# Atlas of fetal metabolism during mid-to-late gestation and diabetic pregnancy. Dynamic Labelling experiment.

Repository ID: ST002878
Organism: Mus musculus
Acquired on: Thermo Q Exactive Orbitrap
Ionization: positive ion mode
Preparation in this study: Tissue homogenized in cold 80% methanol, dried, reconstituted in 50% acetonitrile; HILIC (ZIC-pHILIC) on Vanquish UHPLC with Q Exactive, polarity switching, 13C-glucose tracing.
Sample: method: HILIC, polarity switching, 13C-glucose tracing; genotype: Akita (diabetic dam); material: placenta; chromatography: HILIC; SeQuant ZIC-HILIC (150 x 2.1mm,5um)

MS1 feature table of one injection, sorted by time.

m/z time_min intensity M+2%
251.942 6.59 4.5e4 -
176.883 6.59 4.4e4 -
328.861 6.59 3.9e4 -
254.948 6.59 3.8e4 -
112.087 6.59 2.7e4 -
218.865 6.59 2.6e4 -
205.085 6.59 2.2e4 -
452.698 6.59 2.2e4 -
398.768 6.59 1.9e4 -
111.068 6.59 1.9e4 -
188.128 6.59 1.7e4 -
454.695 6.59 1.4e4 -
378.784 6.59 1.2e4 -
122.096 6.59 9.3e3 -
498.723 6.59 8.9e3 -
552.653 6.59 8.2e3 -
176.887 6.59 7.9e3 -
173.117 6.59 7.2e3 -
194.032 6.64 6.7e4 -
272.079 6.64 5.3e4 -
176.868 6.64 4.3e4 -
249.036 6.64 3.8e4 -
376.786 6.64 3.5e4 -
310.034 6.64 3.1e4 -
156.071 6.64 2.9e4 -
282.838 6.64 2.9e4 -
383.216 6.64 2.2e4 -
112.116 6.64 2.2e4 -
238.091 6.64 2.2e4 -
278.828 6.64 1.9e4 -
141.113 6.64 1.7e4 -
94.933 6.64 1.6e4 -
98.926 6.64 1.6e4 -
144.065 6.64 1.6e4 -
356.776 6.64 1.6e4 -
353.206 6.64 1.4e4 -
106.086 6.64 1.4e4 -
260.857 6.64 1.3e4 -
148.940 6.64 9.3e3 -
146.925 6.64 9.0e3 -
171.138 6.64 8.9e3 -
111.117 6.64 8.4e3 -
159.112 6.64 7.5e3 -
400.766 6.64 7.2e3 -
204.086 6.64 7.1e3 -
239.148 6.64 6.8e3 -
72.081 6.64 6.8e3 -
237.195 6.64 6.2e3 -
499.892 6.69 5.8e4 -
561.892 6.69 3.7e4 -
132.102 6.69 3.0e4 -
272.976 6.69 2.7e4 -
87.016 6.69 2.3e4 -
190.049 6.69 2.3e4 -
241.154 6.69 2.2e4 -
180.086 6.69 2.1e4 -
279.092 6.69 1.9e4 -
97.026 6.69 1.8e4 -
200.893 6.69 1.8e4 -
161.904 6.69 1.7e4 -
228.195 6.69 1.6e4 -
338.805 6.69 1.4e4 -
174.112 6.69 1.4e4 -
220.081 6.69 1.3e4 -
120.102 6.69 1.2e4 -
260.171 6.69 1.1e4 -
332.161 6.69 9.5e3 -
158.165 6.69 8.9e3 -
284.836 6.69 8.5e3 -
240.142 6.69 8.2e3 -
195.122 6.69 7.8e3 -
153.090 6.69 7.4e3 -
147.069 6.75 6.5e4 -
171.016 6.75 4.3e4 -
338.181 6.75 4.0e4 -
249.053 6.75 3.5e4 -
116.034 6.75 3.4e4 -
172.133 6.75 3.0e4 -
192.998 6.75 3.0e4 -
365.205 6.75 2.1e4 -
223.080 6.75 2.1e4 -
155.042 6.75 1.8e4 -
115.095 6.75 1.2e4 -
116.107 6.75 1.1e4 -
170.117 6.75 7.9e3 -
169.058 6.81 7.2e4 -
167.021 6.81 7.2e4 -
110.027 6.81 5.8e4 -
85.048 6.81 5.1e4 -
244.969 6.81 4.6e4 -
261.143 6.81 4.6e4 -
114.055 6.81 4.1e4 -
151.047 6.81 2.9e4 -
262.941 6.81 2.9e4 -
434.074 6.81 2.5e4 -
252.143 6.81 2.4e4 -
400.242 6.81 1.5e4 -
152.031 6.81 1.4e4 -
141.090 6.81 9.5e3 -
254.044 6.81 9.0e3 -
80.050 6.81 8.9e3 -
188.102 6.85 7.1e4 -
131.047 6.85 4.8e4 -
542.066 6.85 4.7e4 -
219.097 6.85 4.1e4 -
740.025 6.85 3.7e4 -
174.087 6.85 3.2e4 -
422.104 6.85 2.9e4 -
212.086 6.85 2.8e4 -
524.055 6.85 2.5e4 -
686.095 6.85 2.3e4 -
85.029 6.85 2.2e4 -
73.790 6.85 2.0e4 -
219.133 6.85 1.9e4 -
428.034 6.85 1.9e4 -
168.068 6.85 1.5e4 -
250.063 6.85 1.5e4 -
168.005 6.85 1.2e4 -
127.112 6.85 8.0e3 -
186.221 6.85 7.4e3 -
130.044 6.90 7.3e4 -
205.988 6.90 7.2e4 -
95.086 6.90 6.1e4 -
247.139 6.90 5.4e4 -
225.046 6.90 5.0e4 -
348.087 6.90 4.4e4 -
212.084 6.90 3.6e4 -
252.054 6.90 2.9e4 -
156.042 6.90 2.1e4 -
280.262 6.90 1.6e4 -
127.039 6.90 1.3e4 -
302.070 6.90 1.2e4 -
256.262 6.90 9.3e3 -
146.081 6.90 9.1e3 -
112.076 6.90 8.0e3 -
212.105 6.96 2.5e4 -
190.070 6.96 2.2e4 -
473.117 7.01 5.9e4 -
283.109 7.01 3.5e4 -
86.051 7.01 3.4e4 -
86.096 7.06 6.2e4 -
225.969 7.06 6.1e4 -
317.893 7.06 4.4e4 -
71.073 7.06 4.1e4 -
128.070 7.06 3.5e4 -
940.880 7.06 2.8e4 -
203.052 7.11 7.2e4 -
132.100 7.11 6.9e4 -
214.947 7.11 5.4e4 -
74.016 7.11 3.7e4 -
940.980 7.11 3.7e4 -
130.159 7.11 3.6e4 -
484.112 7.11 3.2e4 -
301.919 7.11 3.1e4 -
71.072 7.11 2.2e4 -
87.079 7.16 6.8e4 -
72.056 7.16 6.5e4 -
537.192 7.16 6.2e4 -
152.021 7.16 6.2e4 -
487.196 7.16 5.9e4 -
154.058 7.16 5.8e4 -
296.087 7.16 4.6e4 -
207.988 7.16 4.3e4 -
249.107 7.16 4.3e4 -
361.086 7.16 4.0e4 -
221.018 7.16 3.0e4 -
941.084 7.16 3.0e4 -
83.061 7.16 2.5e4 -
91.052 7.16 1.7e4 -
87.056 7.21 6.1e4 -
188.911 7.21 5.9e4 -
290.032 7.21 3.9e4 -
226.867 7.21 3.6e4 -
98.984 7.21 2.2e4 -
164.988 7.26 6.7e4 -
231.093 7.26 6.0e4 -
230.083 7.26 4.7e4 -
497.138 7.26 4.4e4 -
459.182 7.26 3.3e4 -
178.122 7.26 2.7e4 -
479.137 7.31 7.8e4 -
217.129 7.31 6.2e4 -
173.092 7.31 5.4e4 -
295.101 7.31 3.9e4 -
203.048 7.31 2.9e4 -
228.074 7.36 5.9e4 -
189.123 7.36 5.8e4 -
330.138 7.36 4.7e4 -
184.060 7.36 4.7e4 -
231.938 7.36 4.4e4 -
136.051 7.36 3.6e4 -
184.058 7.36 3.5e4 -
242.089 7.36 3.4e4 -
186.086 7.36 3.0e4 -
171.076 7.36 2.3e4 -
146.165 7.36 2.1e4 -
393.021 7.36 1.5e4 -
187.126 7.36 1.5e4 -
117.038 7.36 1.5e4 -
198.052 7.42 7.2e4 -
